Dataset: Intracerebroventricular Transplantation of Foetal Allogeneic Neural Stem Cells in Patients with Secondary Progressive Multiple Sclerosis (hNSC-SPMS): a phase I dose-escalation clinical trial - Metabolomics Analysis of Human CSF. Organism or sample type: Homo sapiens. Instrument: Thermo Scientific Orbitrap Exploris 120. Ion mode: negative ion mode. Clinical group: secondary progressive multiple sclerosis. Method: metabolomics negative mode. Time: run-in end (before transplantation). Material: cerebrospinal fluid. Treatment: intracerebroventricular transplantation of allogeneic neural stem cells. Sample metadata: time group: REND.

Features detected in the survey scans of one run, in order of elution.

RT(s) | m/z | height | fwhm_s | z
194 | 599.0603 | 7.7e4 | 2 | -
194 | 171.1027 | 7.7e4 | 12 | -
194 | 437.0250 | 7.0e4 | 2 | -
195 | 377.0038 | 6.8e5 | 2 | -
195 | 657.1384 | 4.2e5 | 2 | 1
195 | 613.5412 | 3.5e5 | 2 | 1
195 | 639.5572 | 3.3e5 | 2 | 1
195 | 677.5493 | 2.8e5 | 2 | 1
195 | 291.1244 | 2.7e5 | 1 | -
195 | 539.0933 | 1.9e5 | 2 | 1
195 | 701.1647 | 1.5e5 | 2 | -
195 | 715.6095 | 1.4e5 | 1 | -
195 | 820.5628 | 1.4e5 | 3 | -
195 | 725.1255 | 1.3e5 | 2 | -
195 | 729.0689 | 1.2e6 | 2 | 1
195 | 509.0644 | 3.5e5 | 2 | 1
195 | 567.0882 | 3.2e5 | 2 | 1
195 | 717.1051 | 2.5e5 | 2 | 1
195 | 733.1189 | 1.8e5 | 1 | -
195 | 429.2132 | 1.5e5 | 3 | -
195 | 304.9643 | 1.4e5 | 1 | -
195 | 443.2420 | 1.3e5 | 3 | -
195 | 455.2317 | 1.3e5 | 1 | -
195 | 701.5940 | 1.1e5 | 5 | -
195 | 705.0970 | 8.5e4 | 2 | -
195 | 735.0622 | 8.5e4 | 2 | -
195 | 590.3394 | 6.5e4 | 2 | -
195 | 789.0355 | 4.8e5 | 2 | 1
195 | 669.1206 | 2.8e5 | 2 | 1
195 | 731.1206 | 2.5e5 | 2 | -
195 | 533.3520 | 2.2e5 | 3 | 1
195 | 653.4588 | 9.9e4 | 4 | -
195 | 569.3287 | 7.3e4 | 4 | -
195 | 597.0811 | 9.5e4 | 2 | -
195 | 194.9059 | 7.5e4 | 6 | -
196 | 256.8463 | 7.4e4 | 2 | -
196 | 876.5066 | 1.2e5 | 1 | -
196 | 392.3095 | 1.1e5 | 1 | -
196 | 681.2210 | 1.0e5 | 1 | -
196 | 520.3936 | 8.4e4 | 1 | -
196 | 214.8593 | 8.3e4 | 2 | -
196 | 377.2992 | 7.8e4 | 2 | -
196 | 80.9168 | 4.6e5 | 4 | -
196 | 873.1430 | 8.7e4 | 1 | -
196 | 240.0772 | 8.7e4 | 1 | -
196 | 87.0088 | 1.5e5 | 3 | -
196 | 168.9894 | 7.8e4 | 2 | -
197 | 821.1164 | 2.2e5 | 2 | -
197 | 217.8539 | 2.1e5 | 6 | -
197 | 822.1163 | 1.8e5 | 2 | 1
197 | 636.1285 | 1.0e5 | 1 | -
197 | 261.9846 | 9.4e4 | 22 | -
197 | 857.0932 | 7.4e5 | 2 | 1
197 | 92.0212 | 2.7e5 | 2 | -
197 | 597.1534 | 1.1e5 | 1 | -
197 | 953.1229 | 7.8e4 | 2 | -
197 | 743.1931 | 1.7e5 | 2 | -
198 | 92.0253 | 4.8e5 | 1 | -
198 | 136.8631 | 2.4e5 | 2 | -
198 | 388.0969 | 2.6e5 | 2 | -
198 | 160.9375 | 2.3e5 | 17 | -
198 | 652.1597 | 2.3e5 | 2 | -
198 | 389.0941 | 2.0e5 | 2 | -
198 | 135.9710 | 1.7e5 | 24 | -
198 | 226.0248 | 1.4e5 | 2 | -
198 | 100.9336 | 1.4e5 | 3 | -
198 | 160.9115 | 1.0e5 | 8 | -
198 | 92.0216 | 1.2e6 | 2 | -
198 | 654.1440 | 1.1e6 | 4 | -
198 | 74.9908 | 1.0e6 | 2 | -
198 | 598.1164 | 7.9e5 | 3 | 1
198 | 150.0091 | 4.3e5 | 2 | -
198 | 93.0013 | 4.1e5 | 2 | -
198 | 897.1531 | 4.1e5 | 2 | 1
198 | 151.0065 | 3.9e5 | 2 | -
198 | 99.9257 | 3.5e5 | 11 | -
198 | 316.0573 | 2.4e5 | 2 | -
198 | 875.1443 | 1.5e5 | 3 | -
198 | 118.9328 | 8.0e5 | 9 | -
198 | 78.9189 | 5.4e5 | 80 | -
198 | 275.0544 | 5.2e5 | 3 | -
198 | 641.1072 | 3.2e5 | 2 | 1
198 | 136.8631 | 2.4e5 | 2 | -
198 | 211.0463 | 1.7e5 | 2 | -
198 | 74.9903 | 1.5e5 | 3 | -
198 | 317.0549 | 1.4e5 | 2 | -
198 | 116.9724 | 1.3e5 | 12 | -
198 | 243.0534 | 1.2e5 | 2 | -
199 | 387.0972 | 9.7e5 | 2 | -
199 | 675.1473 | 6.9e5 | 2 | 1
199 | 639.1281 | 5.5e5 | 4 | 1
199 | 670.1213 | 5.2e5 | 1 | 1
199 | 579.0704 | 2.6e5 | 3 | 1
199 | 161.9137 | 2.4e5 | 2 | -
199 | 803.1061 | 1.0e6 | 4 | 1
199 | 669.1205 | 6.4e5 | 3 | -
199 | 795.1474 | 5.9e5 | 3 | 1
199 | 957.1520 | 4.8e5 | 3 | 1
199 | 956.1513 | 4.3e5 | 3 | -
199 | 669.1752 | 3.7e5 | 2 | 1
199 | 277.0513 | 2.9e5 | 2 | -
199 | 656.1418 | 2.1e5 | 5 | -
199 | 214.8594 | 1.4e5 | 2 | -
199 | 581.1404 | 9.5e5 | 2 | 1
199 | 801.1078 | 6.4e5 | 4 | 1
199 | 685.1157 | 2.2e5 | 2 | -
199 | 523.0621 | 1.9e5 | 2 | -
199 | 449.0781 | 6.3e5 | 2 | -
199 | 463.0956 | 2.9e5 | 2 | -
200 | 433.0664 | 2.3e5 | 2 | -
200 | 519.1035 | 1.7e5 | 2 | -
200 | 216.8538 | 7.8e5 | 26 | -
200 | 301.0057 | 3.8e5 | 2 | -
200 | 491.0904 | 2.5e5 | 2 | 1
200 | 365.2647 | 1.2e6 | 2 | 1
200 | 631.0785 | 1.1e6 | 4 | 1
200 | 595.1026 | 6.5e5 | 1 | 1
200 | 135.8948 | 4.1e5 | 2 | -
200 | 221.1215 | 4.0e5 | 2 | -
200 | 376.2975 | 2.8e5 | 2 | -
200 | 136.8632 | 2.6e5 | 1 | -
200 | 658.0972 | 2.1e5 | 4 | -
200 | 659.0985 | 1.6e5 | 1 | -
200 | 100.9335 | 9.6e4 | 2 | -
200 | 118.0159 | 9.3e4 | 16 | -
201 | 132.9002 | 2.2e5 | 4 | -
201 | 879.0853 | 1.3e5 | 1 | -
201 | 248.5818 | 7.1e4 | 1 | -
201 | 132.8679 | 8.0e5 | 11 | -
201 | 511.3584 | 5.8e5 | 2 | 1
201 | 269.2487 | 3.0e5 | 2 | -
201 | 824.1451 | 2.4e5 | 2 | 1
201 | 127.0013 | 1.1e5 | 2 | -
201 | 163.0400 | 7.5e4 | 4 | -
201 | 587.3393 | 4.1e5 | 4 | -
201 | 627.5573 | 2.2e5 | 1 | -
201 | 677.5495 | 1.9e5 | 4 | -
201 | 312.1721 | 1.6e5 | 6 | -
201 | 589.3358 | 1.6e5 | 2 | -
201 | 569.3287 | 1.4e5 | 3 | -
201 | 820.5626 | 1.4e5 | 2 | 1
201 | 167.8367 | 9.1e4 | 1 | -
201 | 309.1743 | 8.3e4 | 6 | -
201 | 700.5280 | 8.2e4 | 2 | -
201 | 613.5415 | 4.0e5 | 3 | -
201 | 473.3853 | 2.8e5 | 3 | 1
201 | 281.2487 | 1.4e5 | 2 | -
201 | 873.6501 | 1.2e5 | 2 | -
201 | 147.0187 | 6.8e4 | 5 | -
202 | 397.2814 | 6.9e5 | 2 | -
202 | 641.5728 | 2.3e5 | 3 | -
202 | 477.2891 | 2.2e5 | 3 | -
202 | 467.2868 | 2.0e5 | 4 | -
202 | 611.3837 | 1.2e5 | 3 | 1
202 | 420.2961 | 1.2e5 | 2 | -
202 | 551.3626 | 8.4e4 | 2 | -
202 | 611.5258 | 8.4e4 | 2 | -
202 | 149.0609 | 8.0e4 | 4 | -
202 | 103.0401 | 6.6e4 | 4 | -
202 | 455.2315 | 6.0e5 | 2 | -
202 | 617.4819 | 1.8e5 | 2 | -
202 | 831.6932 | 1.6e5 | 2 | -
202 | 642.5762 | 1.5e5 | 2 | -
202 | 757.5647 | 1.2e5 | 1 | -
202 | 561.3649 | 1.2e5 | 2 | -
202 | 639.5572 | 1.1e5 | 2 | 1
202 | 298.1565 | 8.1e4 | 2 | -
202 | 611.3290 | 8.1e4 | 2 | -
202 | 683.5831 | 2.4e5 | 2 | 1
202 | 729.5529 | 7.9e4 | 2 | -
202 | 126.9647 | 6.7e5 | 14 | -
202 | 533.3519 | 2.8e5 | 3 | 1
202 | 701.5942 | 1.8e5 | 2 | -
202 | 465.3065 | 6.9e4 | 2 | -
203 | 534.4095 | 4.1e5 | 6 | -
203 | 443.2418 | 2.3e5 | 2 | 1
203 | 614.5451 | 1.8e5 | 2 | -
203 | 365.1641 | 1.6e5 | 4 | -
203 | 326.1878 | 1.4e5 | 6 | -
203 | 88.0040 | 1.3e5 | 7 | -
203 | 180.0336 | 1.2e5 | 14 | -
203 | 241.2173 | 9.3e4 | 1 | -
203 | 752.5597 | 8.4e4 | 2 | -
203 | 441.2631 | 7.1e4 | 2 | -
203 | 398.2830 | 6.9e4 | 2 | -
203 | 903.5245 | 6.6e4 | 3 | -
203 | 599.5259 | 6.4e4 | 2 | -
203 | 149.0096 | 3.1e5 | 4 | -
203 | 822.1663 | 3.1e5 | 2 | 1
203 | 241.0390 | 1.1e5 | 3 | -
203 | 653.4593 | 1.0e5 | 4 | -
203 | 678.5528 | 9.0e4 | 1 | -
203 | 732.0670 | 7.6e4 | 3 | 1
203 | 115.0401 | 7.2e4 | 1 | -
203 | 421.1487 | 6.9e4 | 2 | -
203 | 795.1472 | 1.2e6 | 2 | 1
203 | 821.1166 | 5.3e5 | 2 | 1
203 | 510.3651 | 4.8e5 | 2 | -
203 | 857.0931 | 4.5e5 | 2 | 1
203 | 371.0658 | 2.6e5 | 2 | -
203 | 429.2130 | 1.8e5 | 2 | -
203 | 588.3418 | 1.5e5 | 1 | -
203 | 172.9580 | 9.6e4 | 2 | -
203 | 877.1056 | 9.5e4 | 1 | 1
203 | 169.8338 | 9.5e4 | 2 | -
203 | 679.5468 | 8.9e4 | 4 | -
204 | 136.8917 | 9.8e5 | 2 | -
204 | 135.8948 | 3.6e5 | 3 | -
204 | 132.9002 | 1.5e5 | 2 | -
204 | 419.1512 | 1.3e5 | 2 | -
204 | 137.8919 | 1.2e5 | 2 | -
204 | 536.3807 | 1.1e5 | 2 | -
204 | 731.0665 | 9.3e4 | 4 | -
204 | 885.1122 | 9.3e4 | 2 | -
204 | 342.1773 | 6.9e4 | 2 | -
204 | 141.0169 | 6.0e5 | 3 | -
204 | 595.1561 | 8.6e4 | 2 | -
204 | 293.1794 | 8.4e4 | 2 | -
204 | 171.1027 | 6.1e4 | 2 | -
204 | 581.1041 | 5.9e5 | 6 | -
204 | 463.1129 | 1.6e5 | 4 | -
204 | 594.3752 | 6.3e4 | 3 | -
204 | 215.0328 | 6.2e4 | 2 | -
204 | 99.9257 | 2.6e5 | 6 | -
204 | 524.1120 | 7.8e4 | 3 | -
205 | 735.1442 | 7.4e4 | 2 | 1
205 | 582.1044 | 2.2e5 | 6 | 1
205 | 732.1758 | 1.4e5 | 4 | -
205 | 269.2486 | 3.0e5 | 2 | 1
205 | 725.1430 | 8.2e4 | 4 | -
205 | 839.1834 | 7.7e4 | 4 | -
205 | 567.0883 | 7.3e4 | 3 | -
205 | 899.1834 | 4.7e5 | 7 | 1
205 | 876.1598 | 2.1e5 | 6 | -
205 | 818.1774 | 1.3e5 | 5 | -
206 | 837.1861 | 3.4e5 | 5 | -
206 | 955.1222 | 1.7e5 | 6 | -
206 | 611.1330 | 1.7e5 | 4 | -
206 | 729.1779 | 7.6e5 | 4 | 1
206 | 815.1789 | 4.5e5 | 6 | 1
206 | 524.0808 | 7.7e4 | 6 | -
206 | 733.1750 | 7.4e4 | 4 | -
206 | 128.9605 | 6.5e4 | 5 | -
206 | 613.1306 | 8.3e4 | 4 | -
206 | 136.8632 | 1.8e5 | 4 | -
206 | 826.1436 | 9.1e4 | 2 | 1
207 | 956.1219 | 8.4e4 | 6 | -
207 | 825.1416 | 7.8e4 | 3 | -
207 | 897.1853 | 1.1e6 | 7 | 1
207 | 611.0970 | 1.1e5 | 2 | 1
207 | 901.1814 | 1.0e5 | 6 | 1
207 | 277.1843 | 9.7e4 | 16 | -
207 | 241.0723 | 8.4e4 | 8 | -
207 | 804.1606 | 8.1e4 | 5 | 1
207 | 877.1578 | 7.6e4 | 4 | -
207 | 819.1762 | 7.2e4 | 3 | -
207 | 803.1062 | 7.4e5 | 3 | -
207 | 861.0744 | 5.2e5 | 3 | 1
207 | 805.1043 | 4.1e5 | 3 | 1
207 | 817.1775 | 2.9e5 | 6 | -
207 | 873.1078 | 2.0e5 | 3 | -
207 | 653.0883 | 2.0e5 | 3 | 1
207 | 838.1857 | 1.5e5 | 6 | -
207 | 612.1334 | 1.1e5 | 5 | -
207 | 248.5817 | 1.0e5 | 9 | -
207 | 556.0807 | 8.8e4 | 1 | -
207 | 836.1324 | 7.5e4 | 4 | -
208 | 931.1308 | 8.8e5 | 4 | -
208 | 132.8679 | 7.2e5 | 4 | -
208 | 951.1249 | 7.2e5 | 6 | 1
208 | 519.1036 | 4.0e5 | 2 | 1
208 | 579.1249 | 2.7e5 | 2 | 1
208 | 857.0927 | 2.5e5 | 2 | 1
208 | 934.1285 | 2.2e5 | 3 | 1
208 | 956.1516 | 2.0e5 | 3 | -
208 | 555.0804 | 1.4e5 | 2 | -
208 | 565.1091 | 1.1e5 | 1 | -
208 | 835.1322 | 8.1e4 | 6 | -
208 | 557.0775 | 7.0e4 | 2 | -
208 | 123.9021 | 3.3e5 | 8 | -
208 | 821.1165 | 2.1e5 | 2 | 1
208 | 731.0670 | 8.4e4 | 2 | 1
208 | 121.0155 | 7.2e4 | 8 | -
208 | 403.0921 | 7.1e4 | 1 | -
208 | 929.1327 | 9.0e5 | 3 | -
208 | 126.9647 | 6.2e5 | 6 | -
208 | 804.1065 | 4.7e5 | 3 | -
208 | 822.1665 | 1.5e5 | 2 | 1
208 | 311.9815 | 6.5e4 | 4 | -
208 | 878.1063 | 6.5e4 | 2 | -
209 | 795.1469 | 5.7e5 | 2 | 1
209 | 93.0207 | 1.5e5 | 7 | -
209 | 366.2498 | 1.0e5 | 17 | -
209 | 821.1904 | 6.8e4 | 2 | -
209 | 80.9169 | 4.8e5 | 15 | -
209 | 110.9758 | 6.4e4 | 10 | -
209 | 295.2642 | 7.7e4 | 2 | -
210 | 501.0869 | 9.4e4 | 16 | -
210 | 83.0251 | 1.2e5 | 1 | -
211 | 132.8679 | 7.7e5 | 2 | -
211 | 126.9050 | 5.7e5 | 16 | -
211 | 93.0206 | 1.2e5 | 1 | -
211 | 299.0265 | 2.3e5 | 5 | -
211 | 92.9280 | 9.4e4 | 10 | -
211 | 340.2032 | 9.0e4 | 12 | -
211 | 671.1187 | 7.0e4 | 2 | -
212 | 126.9646 | 6.9e5 | 2 | -
212 | 133.9917 | 6.4e4 | 7 | -
212 | 373.0452 | 2.2e5 | 2 | 1
212 | 956.1512 | 2.1e5 | 3 | 1
212 | 93.0206 | 1.2e5 | 2 | -
212 | 669.1392 | 8.7e4 | 6 | -
212 | 118.9695 | 6.8e4 | 10 | -
212 | 930.1333 | 7.5e5 | 4 | -
212 | 932.1307 | 5.7e5 | 4 | 1
212 | 824.1452 | 2.1e5 | 2 | 1
212 | 447.0640 | 1.7e5 | 3 | 1
212 | 649.1256 | 1.3e5 | 4 | 1
212 | 879.0855 | 1.2e5 | 2 | 1
212 | 898.1527 | 1.0e5 | 4 | -
212 | 672.1494 | 8.8e4 | 3 | 1
212 | 225.0076 | 8.8e4 | 3 | -
212 | 761.1497 | 2.7e5 | 2 | 1
213 | 283.0315 | 1.4e5 | 2 | -
213 | 425.0710 | 9.2e4 | 10 | -
213 | 130.9573 | 6.2e4 | 15 | -
213 | 367.2618 | 1.2e6 | 11 | 1
213 | 80.9169 | 4.4e5 | 1 | -
213 | 160.9375 | 1.9e5 | 6 | -
213 | 94.9808 | 1.4e5 | 18 | -
213 | 935.1275 | 9.3e4 | 4 | -
213 | 790.1453 | 7.0e4 | 3 | -
213 | 126.9646 | 5.9e5 | 3 | -
213 | 536.3808 | 7.7e4 | 7 | -
213 | 291.2000 | 6.2e4 | 15 | -
214 | 803.1602 | 4.6e5 | 2 | 1
214 | 755.2393 | 8.1e4 | 3 | -
214 | 855.1132 | 7.3e4 | 5 | 1
214 | 498.0927 | 3.1e5 | 20 | -
214 | 789.1444 | 1.1e5 | 3 | -
214 | 129.0557 | 9.7e4 | 6 | -
214 | 677.5495 | 9.1e4 | 6 | 1
214 | 163.0400 | 6.9e4 | 6 | -
214 | 93.0207 | 1.2e5 | 8 | -
214 | 94.9251 | 8.2e4 | 9 | -
214 | 735.1627 | 6.7e4 | 4 | -
214 | 423.0740 | 1.4e5 | 14 | -
214 | 342.1729 | 7.0e4 | 3 | -
215 | 161.9136 | 1.7e5 | 10 | -
215 | 579.0704 | 9.4e4 | 4 | -
215 | 132.8679 | 8.8e5 | 6 | -
215 | 797.1449 | 3.4e5 | 2 | 1
215 | 759.1704 | 8.8e4 | 3 | 1
215 | 822.1656 | 7.1e4 | 3 | 1
215 | 341.1740 | 8.3e5 | 9 | 1
215 | 857.0926 | 4.7e5 | 2 | 1
215 | 511.3585 | 4.6e5 | 8 | -
215 | 510.3650 | 3.9e5 | 8 | -
215 | 796.1468 | 3.3e5 | 2 | -
215 | 160.9375 | 2.8e5 | 2 | -
215 | 371.0658 | 2.3e5 | 2 | 1
215 | 821.1164 | 1.6e5 | 2 | 1
215 | 167.8367 | 1.4e5 | 5 | -
215 | 969.2249 | 1.1e5 | 6 | -
215 | 733.1648 | 1.1e5 | 4 | 1
215 | 497.0928 | 9.6e5 | 22 | -
215 | 499.0895 | 5.2e5 | 18 | 1
215 | 365.2464 | 3.9e5 | 18 | -
215 | 795.1467 | 3.7e5 | 2 | -
215 | 735.1443 | 3.6e5 | 2 | 1
215 | 669.1206 | 2.3e5 | 3 | -
215 | 367.2435 | 1.3e5 | 18 | -
215 | 227.2017 | 7.4e4 | 10 | -
215 | 163.0401 | 6.6e4 | 4 | -
216 | 166.0405 | 6.1e5 | 4 | -
216 | 485.2711 | 8.1e4 | 4 | -
216 | 118.9327 | 6.6e5 | 4 | -
216 | 149.0096 | 5.1e5 | 4 | -
216 | 87.0088 | 2.0e5 | 9 | -
216 | 970.2234 | 9.2e4 | 6 | -
217 | 134.8648 | 5.3e5 | 16 | -
217 | 136.8632 | 2.9e5 | 11 | -
217 | 158.8709 | 1.6e5 | 9 | -
217 | 174.8871 | 1.3e5 | 4 | -
217 | 449.3403 | 1.3e5 | 4 | 1
217 | 100.9336 | 1.1e5 | 9 | -
217 | 125.8991 | 2.6e5 | 6 | -
217 | 968.2233 | 1.5e5 | 7 | -
217 | 393.2960 | 6.5e4 | 9 | -
217 | 748.1485 | 6.6e5 | 2 | 1
218 | 132.8679 | 1.0e6 | 5 | -
218 | 803.0870 | 6.9e5 | 2 | 1
218 | 685.1518 | 6.3e5 | 2 | 1
218 | 667.1411 | 3.5e5 | 2 | 1
218 | 134.8661 | 3.5e5 | 14 | -
218 | 295.2643 | 2.2e5 | 2 | -
218 | 116.9722 | 8.8e4 | 2 | -
218 | 871.1087 | 8.5e4 | 5 | -
218 | 160.9115 | 7.9e4 | 17 | -
218 | 125.9003 | 3.7e5 | 8 | -
